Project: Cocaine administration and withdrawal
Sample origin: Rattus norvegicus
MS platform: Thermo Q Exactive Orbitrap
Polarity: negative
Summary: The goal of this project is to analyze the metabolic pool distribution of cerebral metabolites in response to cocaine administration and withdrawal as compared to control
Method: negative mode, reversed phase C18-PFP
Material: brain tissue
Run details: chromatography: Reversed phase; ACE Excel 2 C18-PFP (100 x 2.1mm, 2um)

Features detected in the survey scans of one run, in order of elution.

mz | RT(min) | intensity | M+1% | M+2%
195.0 | 0.63 | 2.6e6 | 7 | 2
165.1 | 0.63 | 2.7e5 | 7 | -
135.1 | 0.63 | 1.1e5 | - | -
271.0 | 0.65 | 5.5e4 | - | -
89.0 | 0.65 | 2.1e6 | 4 | -
124.0 | 0.65 | 4.4e5 | 7 | 6
104.0 | 0.65 | 2.1e5 | - | -
245.0 | 0.65 | 1.7e5 | 15 | -
236.1 | 0.65 | 8.7e4 | - | -
214.0 | 0.66 | 8.9e5 | 7 | 4
88.0 | 0.66 | 5.3e5 | - | -
145.1 | 0.66 | 1.6e5 | - | -
335.9 | 0.66 | 6.1e4 | - | -
118.0 | 0.67 | 7.8e5 | - | -
305.1 | 0.67 | 2.7e5 | 17 | 13
401.0 | 0.67 | 8.1e4 | 32 | -
276.2 | 0.67 | 7.8e4 | - | -
275.1 | 0.67 | 7.3e4 | - | -
304.0 | 0.67 | 6.6e4 | - | -
298.0 | 0.67 | 3.0e5 | 16 | -
268.1 | 0.67 | 1.2e5 | - | -
318.0 | 0.67 | 1.1e5 | 20 | -
394.0 | 0.67 | 8.2e4 | - | -
269.1 | 0.67 | 7.0e4 | - | -
179.0 | 0.68 | 2.0e6 | 7 | 18
366.1 | 0.68 | 4.1e5 | 19 | 12
185.1 | 0.68 | 2.7e5 | - | -
325.1 | 0.68 | 2.3e5 | 18 | 12
373.1 | 0.68 | 1.5e5 | 26 | -
332.1 | 0.68 | 1.4e5 | - | -
117.1 | 0.68 | 1.2e5 | - | -
286.0 | 0.68 | 6.2e4 | - | -
186.1 | 0.69 | 7.0e5 | 10 | -
358.9 | 0.69 | 3.8e5 | 16 | -
119.1 | 0.69 | 2.6e5 | 5 | 7
365.3 | 0.69 | 1.7e5 | - | -
101.0 | 0.69 | 1.7e5 | - | -
161.0 | 0.69 | 1.6e5 | 10 | -
113.0 | 0.69 | 1.4e5 | - | -
404.0 | 0.69 | 9.7e4 | 30 | 25
372.3 | 0.69 | 9.1e4 | - | -
143.0 | 0.69 | 8.2e4 | - | -
396.9 | 0.69 | 8.1e4 | - | -
184.1 | 0.69 | 7.6e4 | - | -
435.8 | 0.69 | 6.9e4 | 47 | -
387.9 | 0.69 | 6.9e4 | - | -
278.9 | 0.69 | 6.3e4 | - | -
260.9 | 0.69 | 5.9e4 | - | -
105.0 | 0.69 | 5.9e4 | - | -
381.0 | 0.69 | 5.8e4 | - | -
164.1 | 0.69 | 3.2e5 | - | -
344.0 | 0.69 | 2.2e5 | 20 | 27
351.1 | 0.69 | 1.5e5 | - | -
87.0 | 0.69 | 7.5e4 | - | -
250.1 | 0.69 | 7.0e4 | - | -
308.1 | 0.70 | 1.2e5 | 24 | 19
353.1 | 0.70 | 9.7e4 | 33 | -
315.1 | 0.70 | 7.9e4 | - | -
155.0 | 0.71 | 7.1e5 | 9 | 5
173.1 | 0.71 | 4.5e5 | 7 | 12
128.0 | 0.71 | 4.4e5 | - | -
376.1 | 0.71 | 1.3e5 | - | -
165.1 | 0.71 | 8.5e4 | - | -
347.1 | 0.71 | 7.4e4 | - | -
514.9 | 0.71 | 9.5e4 | 19 | -
357.1 | 0.71 | 6.9e4 | - | -
689.0 | 0.71 | 5.5e4 | 31 | -
167.0 | 0.72 | 5.1e6 | 6 | 1
335.0 | 0.72 | 1.3e6 | 13 | 3
502.3 | 0.72 | 7.2e4 | - | -
135.0 | 0.73 | 3.5e5 | 6 | 5
183.0 | 0.73 | 5.8e4 | - | -
91.0 | 0.73 | 2.9e6 | 4 | -
154.0 | 0.73 | 5.9e5 | - | -
509.0 | 0.73 | 2.5e5 | 20 | 8
438.0 | 0.73 | 7.1e4 | 36 | -
496.1 | 0.74 | 1.4e5 | 29 | 9
611.9 | 0.74 | 1.1e5 | 24 | 6
515.2 | 0.74 | 8.4e4 | - | -
341.0 | 0.75 | 4.2e5 | 15 | 6
682.9 | 0.75 | 1.5e5 | 21 | 5
786.1 | 0.75 | 5.5e4 | 34 | -
114.0 | 0.75 | 6.0e5 | 8 | -
375.0 | 0.75 | 1.0e5 | - | -
166.0 | 0.78 | 8.2e4 | - | -
347.1 | 0.78 | 7.9e4 | 14 | -
253.1 | 0.81 | 1.4e6 | 10 | 3
507.0 | 0.81 | 2.0e5 | 16 | 4
408.0 | 0.81 | 5.7e4 | 24 | 7
427.0 | 0.81 | 1.1e5 | 18 | 3
173.1 | 0.82 | 1.5e5 | - | -
677.1 | 0.83 | 8.0e4 | 29 | 7
503.0 | 0.84 | 8.3e5 | 19 | 5
389.1 | 0.87 | 1.2e5 | 18 | 4
196.1 | 0.87 | 7.2e4 | - | -
116.0 | 0.87 | 6.7e5 | 6 | 1
179.0 | 0.90 | 1.9e5 | 8 | -
304.1 | 0.90 | 1.1e5 | 13 | -
382.1 | 0.94 | 7.8e5 | 17 | 3
151.0 | 0.94 | 7.6e5 | 6 | 1
